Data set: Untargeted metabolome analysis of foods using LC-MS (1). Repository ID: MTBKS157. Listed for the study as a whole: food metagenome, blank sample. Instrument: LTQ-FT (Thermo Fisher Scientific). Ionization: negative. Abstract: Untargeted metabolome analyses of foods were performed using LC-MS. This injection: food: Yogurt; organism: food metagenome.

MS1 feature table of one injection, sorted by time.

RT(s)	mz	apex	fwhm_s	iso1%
554	272.959	4.3e4	8	-
559	404.915	4.9e4	11	-
567	402.917	3.0e5	15	-
573	516.897	2.2e5	45	-
573	618.860	1.4e5	46	-
575	386.940	6.1e4	45	-
577	402.917	3.4e5	9	-
578	646.855	1.0e5	43	40
578	518.895	7.8e4	45	-
578	517.898	7.3e4	45	-
578	778.811	6.3e4	43	-
580	619.862	4.9e4	45	-
582	620.858	5.1e4	45	-
587	402.917	3.7e5	25	-
589	776.814	1.6e5	40	49
589	404.915	9.8e4	40	11
589	922.751	9.4e4	32	-
593	418.894	5.7e5	48	5
593	662.833	2.9e5	44	28
595	548.852	7.4e5	44	11
595	288.936	4.3e5	46	5
595	272.959	2.8e5	40	5
595	808.769	2.4e5	32	23
595	403.918	7.5e4	44	16
595	273.960	5.8e4	40	14
595	650.816	5.4e4	40	-
597	678.810	4.0e5	36	16
597	434.872	3.6e5	44	8
597	304.914	3.4e5	48	4
597	792.791	2.8e5	38	37
597	694.788	1.5e5	28	-
597	938.728	7.3e4	28	-
597	824.746	6.4e4	30	17
597	906.773	5.8e4	40	79
597	1036.731	5.1e4	34	88
597	923.752	5.0e4	27	64
597	1052.709	4.5e4	25	57
599	532.875	5.8e5	46	21
599	564.830	3.6e5	34	10
599	634.838	1.6e5	44	24
600	419.895	5.4e4	48	-
624	1103.335	4.3e4	12	96
635	604.872	1.1e5	16	8
635	468.897	9.9e4	21	7
635	536.884	9.5e4	18	-
635	756.821	8.9e4	16	11
635	316.948	7.8e4	21	-
635	672.859	5.6e4	13	10
635	384.935	5.0e4	18	-
637	620.845	2.2e5	18	7
637	552.858	1.8e5	18	7
637	688.833	1.3e5	16	9
637	400.909	9.9e4	18	-
637	840.782	9.8e4	18	17
637	248.961	5.7e4	25	-
637	824.808	5.4e4	16	14
637	908.770	5.2e4	16	16
639	704.807	2.1e5	16	9
639	772.794	1.8e5	18	11
639	484.871	1.5e5	20	9
639	416.883	1.1e5	35	-
639	332.922	1.1e5	28	4
639	924.744	8.9e4	16	19
641	636.819	2.6e5	18	8
641	788.768	2.3e5	16	12
641	720.781	2.2e5	28	9
641	652.793	2.2e5	33	7
641	568.832	2.1e5	30	8
641	804.742	1.9e5	30	12
641	856.756	1.5e5	16	13
641	872.730	1.3e5	30	18
641	940.718	1.2e5	14	19
641	500.845	1.2e5	33	10
641	956.691	8.8e4	30	22
641	1008.705	8.1e4	14	28
641	992.731	5.1e4	16	17
644	584.806	1.7e5	32	8
644	736.754	1.6e5	30	-
644	888.704	1.0e5	30	21
644	348.896	8.8e4	32	-
644	1024.679	7.1e4	28	30
644	972.666	7.0e4	28	-
644	738.752	5.4e4	34	-
644	1040.653	5.1e4	28	28
648	574.789	6.6e4	11	-
648	658.749	6.0e4	13	-
648	642.775	5.9e4	11	-
648	794.725	4.9e4	11	-
648	878.686	4.8e4	13	-
648	862.712	4.4e4	9	-
648	710.763	4.2e4	11	-
651	810.698	6.2e4	13	-
651	726.737	5.8e4	13	-
651	590.762	5.8e4	13	-
651	742.711	5.4e4	13	-
651	962.647	4.4e4	13	-
651	946.674	4.4e4	13	-
655	421.075	8.7e4	15	-
657	333.059	1.5e5	10	11
657	264.934	6.3e4	37	-
657	754.726	4.3e4	28	-
659	820.716	1.1e5	30	-
659	668.863	6.0e4	10	-
659	988.736	4.3e4	10	-
661	668.767	1.2e5	30	11
661	752.729	1.0e5	28	-
661	516.819	9.1e4	30	-
661	432.857	8.1e4	32	-
661	752.825	7.5e4	10	-
661	836.690	6.8e4	26	-
661	904.678	6.7e4	28	21
661	904.775	6.0e4	10	-
661	736.850	5.7e4	10	-
661	259.023	5.7e4	12	-
661	820.812	5.5e4	10	-
661	836.786	4.9e4	10	-
661	988.640	4.7e4	15	-
661	280.908	4.7e4	32	-
661	600.876	4.5e4	10	-
661	768.798	4.5e4	9	-
661	822.714	4.5e4	32	-
661	684.837	4.5e4	10	-
661	804.838	4.3e4	8	-
661	972.761	4.3e4	10	-
661	494.933	4.2e4	9	-
661	584.902	4.2e4	9	-
661	888.799	4.2e4	8	-
663	600.780	1.1e5	19	12
663	364.870	6.5e4	32	-
663	684.741	6.3e4	21	-
663	448.831	5.8e4	19	-
663	532.792	5.6e4	19	-
663	777.877	5.1e4	8	-
663	768.702	4.6e4	19	-
663	861.839	4.2e4	8	-
665	725.863	9.3e4	8	-
665	641.902	8.3e4	8	-
665	625.928	7.7e4	8	-
665	613.818	7.1e4	12	-
665	809.825	6.0e4	8	-
665	603.947	5.9e4	8	-
665	709.889	5.6e4	8	-
665	451.998	5.4e4	10	-
665	657.876	5.3e4	8	-
665	616.754	5.1e4	16	-
665	945.800	5.0e4	8	-
665	552.431	5.0e4	32	-
665	619.920	4.7e4	10	-
665	535.959	4.6e4	10	-
665	368.036	4.5e4	10	-
665	877.813	4.2e4	8	-
667	300.049	1.8e5	13	12
667	673.226	5.7e4	77	-
667	777.834	5.2e4	6	-
667	421.066	4.2e4	13	-
667	552.414	4.2e4	19	-
669	632.204	2.8e5	14	24
669	690.520	8.1e4	20	-
669	613.797	7.1e4	20	-
669	726.704	5.7e4	10	-
669	789.148	5.1e4	20	-
669	690.706	4.5e4	10	-
671	962.255	8.1e4	77	-
671	1120.626	5.6e4	84	-
671	1124.127	5.2e4	84	-
671	1122.374	4.7e4	84	-
671	716.165	4.6e4	14	-
673	601.139	1.3e5	17	22
673	959.689	6.3e4	81	-
673	468.813	4.2e4	8	-
675	690.507	7.9e4	16	-
675	517.720	7.2e4	81	-
675	613.786	6.9e4	10	-
675	561.199	6.8e4	77	-
675	717.089	4.6e4	8	-
675	552.404	4.4e4	20	-
677	555.037	1.5e5	6	-
677	633.128	1.3e5	10	17
677	964.835	9.8e4	74	-
677	503.162	8.4e4	16	-
677	690.537	7.5e4	40	-
677	613.809	7.1e4	16	-
677	750.210	6.8e4	79	-
677	748.649	5.6e4	77	-
677	747.095	5.3e4	81	-
677	560.325	5.2e4	84	-
679	471.076	3.0e5	7	-
679	549.167	2.0e5	14	24
679	461.047	1.2e5	6	-
679	562.955	8.5e4	77	-
679	523.047	8.2e4	7	-
679	614.743	6.6e4	84	-
679	563.837	5.4e4	77	-
679	1127.649	5.0e4	75	-
679	1381.008	4.4e4	26	-
679	575.019	4.3e4	7	-
681	387.114	2.6e6	9	11
681	379.082	1.2e6	6	-
681	556.165	4.4e5	6	17
681	341.109	4.3e5	6	11
